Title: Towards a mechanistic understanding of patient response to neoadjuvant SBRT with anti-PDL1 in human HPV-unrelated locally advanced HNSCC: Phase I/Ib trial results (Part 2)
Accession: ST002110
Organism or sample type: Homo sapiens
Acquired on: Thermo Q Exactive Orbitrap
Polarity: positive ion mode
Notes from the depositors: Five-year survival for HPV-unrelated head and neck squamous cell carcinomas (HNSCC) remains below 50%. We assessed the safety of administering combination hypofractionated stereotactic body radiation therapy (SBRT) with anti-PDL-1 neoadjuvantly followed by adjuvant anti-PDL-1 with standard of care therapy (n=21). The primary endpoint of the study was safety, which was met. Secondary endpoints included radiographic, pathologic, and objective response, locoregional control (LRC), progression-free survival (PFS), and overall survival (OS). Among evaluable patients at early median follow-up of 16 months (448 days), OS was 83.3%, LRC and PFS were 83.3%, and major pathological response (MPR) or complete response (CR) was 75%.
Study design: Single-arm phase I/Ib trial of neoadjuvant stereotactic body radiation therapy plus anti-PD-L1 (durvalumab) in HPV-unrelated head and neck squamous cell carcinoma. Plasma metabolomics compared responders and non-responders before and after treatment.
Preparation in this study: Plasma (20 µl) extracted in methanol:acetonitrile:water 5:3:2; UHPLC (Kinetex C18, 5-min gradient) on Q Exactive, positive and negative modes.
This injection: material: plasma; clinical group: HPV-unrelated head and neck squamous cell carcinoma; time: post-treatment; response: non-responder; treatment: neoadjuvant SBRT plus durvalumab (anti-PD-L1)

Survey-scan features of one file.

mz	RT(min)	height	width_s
182.022	3.08	4.4e3	7
143.118	3.08	3.7e3	31
112.519	3.08	3.0e3	12
407.748	3.08	2.8e3	2
343.286	3.08	2.7e3	4
218.978	3.08	2.5e3	23
182.018	3.08	2.4e3	33
723.541	3.08	2.2e3	3
290.074	3.08	1.8e3	8
145.031	3.08	1.8e3	11
162.128	3.08	1.7e3	3
138.091	3.08	1.3e3	4
833.586	3.08	3.7e3	14
98.919	3.08	3.1e3	5
774.540	3.08	2.8e3	18
125.084	3.08	2.2e3	6
113.107	3.08	1.9e3	3
727.565	3.08	1.6e3	9
81.045	3.10	1.1e5	2
71.060	3.10	1.2e4	3
110.071	3.10	1.0e4	2
256.263	3.10	3.2e3	5
139.050	3.10	1.7e3	3
104.107	3.11	1.4e4	3
107.070	3.11	3.5e3	6
468.420	3.11	3.1e3	6
252.174	3.11	2.3e3	9
70.065	3.11	1.5e3	9
122.924	3.12	6.6e3	4
395.220	3.12	4.0e3	2
352.357	3.12	3.1e3	3
102.068	3.12	3.0e3	61
384.346	3.12	2.5e3	3
214.150	3.12	1.9e3	4
178.159	3.12	1.9e3	13
172.152	3.13	3.1e3	64
184.112	3.13	1.9e3	9
81.045	3.14	1.1e5	2
140.082	3.14	7.6e4	2
95.060	3.14	2.9e4	2
98.071	3.14	2.7e4	3
179.093	3.14	2.6e4	2
120.056	3.14	1.2e4	2
71.060	3.14	1.1e4	2
152.082	3.14	1.0e4	5
110.071	3.14	1.0e4	2
139.086	3.14	2.9e3	8
86.060	3.14	2.7e3	7
814.622	3.14	1.6e3	4
144.837	3.14	1.5e3	7
224.011	3.14	2.3e3	5
99.092	3.14	1.6e3	7
274.274	3.14	1.6e3	5
73.076	3.14	1.2e3	8
137.025	3.15	1.6e3	11
380.209	3.16	5.6e3	3
299.110	3.16	2.8e3	13
215.125	3.16	2.6e3	10
151.123	3.16	2.4e3	21
562.326	3.16	2.4e3	17
214.180	3.16	2.3e3	9
215.089	3.16	1.4e3	4
145.127	3.16	1.3e3	3
103.955	3.17	2.3e5	15
200.070	3.17	3.6e3	9
195.123	3.17	2.5e3	9
333.334	3.17	2.4e3	11
112.112	3.17	1.5e3	5
132.035	3.18	4.4e3	8
123.941	3.18	4.4e3	5
112.021	3.18	3.3e3	4
103.095	3.18	2.7e3	17
559.299	3.18	2.5e3	7
137.107	3.18	2.4e3	7
797.587	3.18	2.1e3	10
752.521	3.18	2.0e3	5
226.035	3.18	1.9e3	5
350.326	3.18	1.8e3	4
602.487	3.18	1.7e3	5
482.404	3.18	1.7e3	3
135.117	3.18	1.6e3	8
125.107	3.18	1.3e3	9
86.096	3.19	1.2e4	20
90.072	3.19	5.5e3	6
133.033	3.19	2.7e3	8
155.118	3.19	2.3e3	6
104.107	3.19	2.2e4	2
544.324	3.19	6.5e3	3
661.435	3.19	3.8e3	11
91.006	3.19	2.9e3	3
310.310	3.20	4.5e3	12
120.102	3.20	1.6e3	23
558.295	3.23	9.1e3	9
523.347	3.23	3.3e3	8
841.512	3.23	1.6e3	6
610.309	3.24	4.7e3	7
261.130	3.24	3.1e3	17
570.354	3.24	2.5e3	4
690.562	3.24	2.1e3	4
98.961	3.24	1.8e3	12
84.057	3.25	7.5e3	6
783.067	3.25	4.4e3	4
796.619	3.25	3.7e3	14
642.246	3.25	3.5e3	7
137.096	3.25	3.3e3	23
802.535	3.25	2.0e3	3
115.123	3.25	1.9e3	13
98.984	3.25	1.8e3	5
70.048	3.25	1.5e3	10
522.597	3.25	1.5e3	7
103.955	3.25	2.5e5	5
542.321	3.25	1.4e5	8
105.953	3.25	1.1e5	11
524.370	3.25	8.3e4	5
140.082	3.25	3.0e4	2
281.164	3.25	1.3e4	16
788.607	3.25	1.0e4	5
122.071	3.25	7.1e3	4
160.996	3.25	6.9e3	5
154.990	3.25	6.9e3	19
152.082	3.25	5.0e3	2
604.311	3.25	4.1e3	5
526.347	3.25	3.4e3	7
550.628	3.25	3.3e3	6
198.862	3.25	3.3e3	3
174.090	3.25	3.2e3	3
814.623	3.25	2.9e3	4
394.352	3.25	2.9e3	4
123.941	3.25	2.8e3	3
125.107	3.25	2.6e3	6
179.064	3.25	2.4e3	12
753.588	3.25	2.4e3	8
719.629	3.25	2.3e3	3
424.363	3.25	2.1e3	6
133.063	3.25	2.0e3	4
200.237	3.25	1.9e3	4
212.201	3.25	1.7e3	10
144.941	3.25	1.6e3	5
198.017	3.25	1.4e3	7
546.352	3.26	3.7e4	5
701.558	3.26	1.7e4	4
132.003	3.26	1.7e4	11
600.280	3.26	1.5e4	5
838.509	3.26	1.2e4	4
835.602	3.26	1.1e4	5
832.581	3.26	6.0e3	4
628.194	3.26	5.0e3	3
123.091	3.26	4.5e3	9
795.572	3.26	4.4e3	9
866.536	3.26	4.3e3	11
864.521	3.26	3.7e3	5
205.017	3.26	3.5e3	10
767.573	3.26	3.5e3	9
346.009	3.26	3.3e3	10
829.554	3.26	2.5e3	4
786.657	3.26	2.4e3	3
799.667	3.26	2.4e3	3
225.138	3.26	2.1e3	5
144.837	3.26	2.1e3	11
790.572	3.26	2.0e3	3
658.238	3.26	1.9e3	6
214.253	3.26	1.9e3	4
496.339	3.26	1.8e3	3
256.263	3.26	1.5e3	5
91.504	3.26	1.2e3	5
236.998	3.27	6.4e3	12
730.537	3.27	6.2e3	4
90.507	3.27	4.8e3	5
172.956	3.27	4.4e3	12
138.995	3.27	2.7e3	12
770.604	3.27	1.8e3	15
809.649	3.27	1.8e3	4
430.376	3.29	1.9e3	5
81.045	3.30	9.4e4	2
140.082	3.30	4.9e4	2
99.055	3.30	3.3e4	2
98.071	3.30	1.6e4	2
71.060	3.30	8.2e3	2
112.020	3.31	3.0e3	4
130.533	3.31	3.5e3	7
753.053	3.31	3.0e3	2
112.519	3.31	2.8e3	10
144.932	3.31	2.3e3	14
698.528	3.31	2.1e3	6
174.953	3.31	1.7e3	5
133.033	3.31	1.6e3	4
756.553	3.32	2.1e4	11
182.985	3.32	8.4e3	23
429.372	3.32	8.2e3	5
839.512	3.32	8.1e3	4
140.904	3.32	7.3e3	5
768.552	3.32	7.1e3	14
794.565	3.32	7.0e3	2
792.551	3.32	6.0e3	2
558.295	3.32	5.7e3	6
111.522	3.32	4.2e3	9
779.538	3.32	3.9e3	4
190.902	3.32	3.6e3	6
774.540	3.32	2.9e3	7
759.629	3.32	2.5e3	8
734.567	3.32	2.4e3	3
848.539	3.32	2.1e3	10
79.990	3.33	5.3e3	4
213.983	3.33	5.0e3	14
158.986	3.33	2.0e3	2
135.117	3.33	1.8e3	6
179.093	3.34	3.7e4	4
84.057	3.34	9.6e3	10
197.103	3.34	3.5e3	5
110.522	3.34	2.4e3	11
138.091	3.34	1.8e3	5
215.125	3.34	1.8e3	3
184.018	3.34	1.8e3	6
824.555	3.34	1.7e3	5
72.068	3.35	1.5e4	4
84.044	3.35	1.4e4	20
107.967	3.35	7.6e3	15
82.048	3.35	7.5e3	5
131.081	3.35	3.9e3	4
106.950	3.35	3.6e3	10
155.118	3.35	3.1e3	9
206.894	3.35	2.3e3	4
730.592	3.35	1.8e3	6
80.948	3.36	1.6e5	11
118.086	3.36	4.9e4	76
82.945	3.36	4.8e4	10
111.020	3.36	4.6e4	7
90.977	3.36	4.5e4	13
121.974	3.36	4.0e4	10
104.107	3.36	2.3e4	3
366.373	3.36	2.2e4	3
125.090	3.36	2.1e4	35
86.096	3.36	1.6e4	8
123.971	3.36	1.2e4	13
485.358	3.36	1.1e4	5
96.922	3.36	1.1e4	10
138.906	3.36	1.0e4	10
412.269	3.36	1.0e4	4
512.386	3.36	8.3e3	4
203.933	3.36	7.6e3	10
778.535	3.36	7.5e3	5
490.313	3.36	7.3e3	2
162.907	3.36	7.3e3	5
769.558	3.36	6.9e3	10
158.964	3.36	6.7e3	12
723.540	3.36	6.1e3	6
840.508	3.36	5.7e3	4
148.935	3.36	5.0e3	5
132.035	3.36	4.9e3	8
184.169	3.36	4.7e3	9
231.928	3.36	4.4e3	8
179.933	3.36	4.2e3	10
227.154	3.36	4.0e3	11
181.930	3.36	3.7e3	10
752.521	3.36	3.5e3	10
196.865	3.36	3.1e3	4
148.987	3.36	3.1e3	31
836.606	3.36	3.0e3	8
741.526	3.36	2.8e3	10
173.941	3.36	2.3e3	24
182.018	3.36	2.2e3	6
195.157	3.36	2.1e3	5
538.482	3.36	1.8e3	6
221.870	3.36	1.3e3	4
110.020	3.37	2.0e4	32
702.562	3.37	6.7e3	8
141.102	3.37	6.3e3	10
184.073	3.37	5.5e3	6
148.993	3.37	5.0e3	7
216.923	3.37	4.9e3	12
226.951	3.37	3.3e3	5
179.064	3.37	3.0e3	17
177.113	3.37	3.0e3	4
143.981	3.37	2.9e3	29
790.535	3.37	2.8e3	7
79.021	3.37	2.7e3	15
745.558	3.37	2.1e3	5
505.283	3.37	2.1e3	3
81.045	3.37	2.1e5	2
140.082	3.37	1.3e5	2
113.071	3.37	1.3e5	4
99.055	3.37	9.6e4	4
100.063	3.37	6.0e4	4
163.098	3.37	5.7e4	3
95.060	3.37	5.4e4	2
85.040	3.37	4.6e4	4
122.071	3.37	4.3e4	5
98.071	3.37	4.2e4	4
138.066	3.37	3.5e4	4
136.087	3.37	3.5e4	4
97.076	3.37	3.4e4	4
124.050	3.37	2.9e4	6
161.082	3.37	2.6e4	4
71.060	3.37	2.4e4	2
166.097	3.37	2.3e4	9
110.071	3.37	1.9e4	2
108.056	3.37	1.8e4	4
120.055	3.37	1.8e4	3
125.071	3.37	1.7e4	11
152.082	3.37	1.5e4	4
149.082	3.37	1.3e4	4
148.087	3.37	1.2e4	4
72.044	3.37	1.2e4	6
165.077	3.37	1.1e4	4
68.050	3.37	1.0e4	5
137.082	3.37	9.9e3	6
218.103	3.37	9.4e3	4
109.076	3.37	9.3e3	4
135.079	3.37	8.8e3	4
177.077	3.37	8.5e3	5
121.063	3.37	8.5e3	6
154.097	3.37	8.5e3	4
134.071	3.37	8.2e3	4
160.074	3.37	8.1e3	4
127.086	3.37	8.0e3	4
150.066	3.37	7.8e3	4
82.065	3.37	7.3e3	4
76.039	3.37	7.3e3	4
202.108	3.37	7.0e3	4
84.056	3.37	6.7e3	4
200.093	3.37	6.7e3	5
123.066	3.37	6.2e3	4
167.093	3.37	6.2e3	10
193.108	3.37	5.8e3	4
150.103	3.37	5.6e3	6
206.103	3.37	5.3e3	4
174.090	3.37	4.5e3	5
129.066	3.37	4.2e3	7
123.055	3.37	4.2e3	9
180.096	3.37	4.1e3	5
79.029	3.37	3.7e3	6
284.294	3.37	3.5e3	3
112.087	3.37	3.3e3	8
132.055	3.37	3.2e3	6
220.119	3.37	2.4e3	4
367.991	3.37	2.0e3	6
207.124	3.37	1.8e3	5
131.962	3.38	3.6e3	28
484.354	3.39	3.6e4	4
411.265	3.39	3.5e4	4
489.309	3.39	2.0e4	4
496.339	3.39	1.7e3	4
112.020	3.40	2.1e3	8
112.112	3.40	1.9e3	21
226.159	3.40	1.5e3	6
81.045	3.41	7.9e4	2
310.310	3.41	3.2e4	3
98.071	3.41	1.3e4	3
71.060	3.41	9.3e3	2
135.066	3.41	5.7e3	5
299.110	3.41	2.4e3	4
215.089	3.41	2.2e3	6
93.057	3.41	2.1e3	16
152.047	3.42	2.9e3	20
133.960	3.42	1.7e3	3
73.076	3.42	1.2e3	5
171.100	3.43	2.8e4	28
368.425	3.43	1.3e4	11
104.959	3.43	6.6e3	16
200.070	3.43	5.3e3	5
187.126	3.43	3.4e3	61
512.467	3.43	3.3e3	12
132.102	3.43	2.6e3	31
90.091	3.43	2.5e3	16
144.838	3.43	2.4e3	8
145.031	3.43	2.4e3	20
272.222	3.43	2.2e3	3
184.112	3.43	2.2e3	3
274.273	3.43	2.1e3	4
195.993	3.43	2.0e3	24
725.528	3.43	1.9e3	8
744.589	3.43	1.8e3	4
214.253	3.43	1.5e3	6
185.989	3.43	1.4e3	3
369.351	3.43	2.9e4	5
158.154	3.43	5.8e3	20
360.362	3.43	4.3e3	6
214.180	3.43	3.6e3	20
106.957	3.43	3.6e3	4
87.092	3.43	3.0e3	25
158.986	3.43	2.9e3	15
131.956	3.43	2.5e3	9
394.352	3.43	2.3e3	9
785.649	3.43	1.9e3	4
201.073	3.43	1.7e3	4
72.081	3.43	1.6e3	4
267.185	3.43	1.5e3	5
123.964	3.45	9.9e3	21
85.076	3.45	3.9e3	5
254.190	3.45	1.6e3	3
225.196	3.46	4.3e3	15
601.485	3.46	4.0e3	11
602.487	3.46	3.0e3	4
482.404	3.46	2.5e3	5
135.117	3.46	2.4e3	4
468.419	3.46	2.4e3	17
113.107	3.46	2.0e3	4
102.055	3.46	2.0e3	10
140.082	3.47	8.5e4	2
638.336	3.47	4.7e4	3
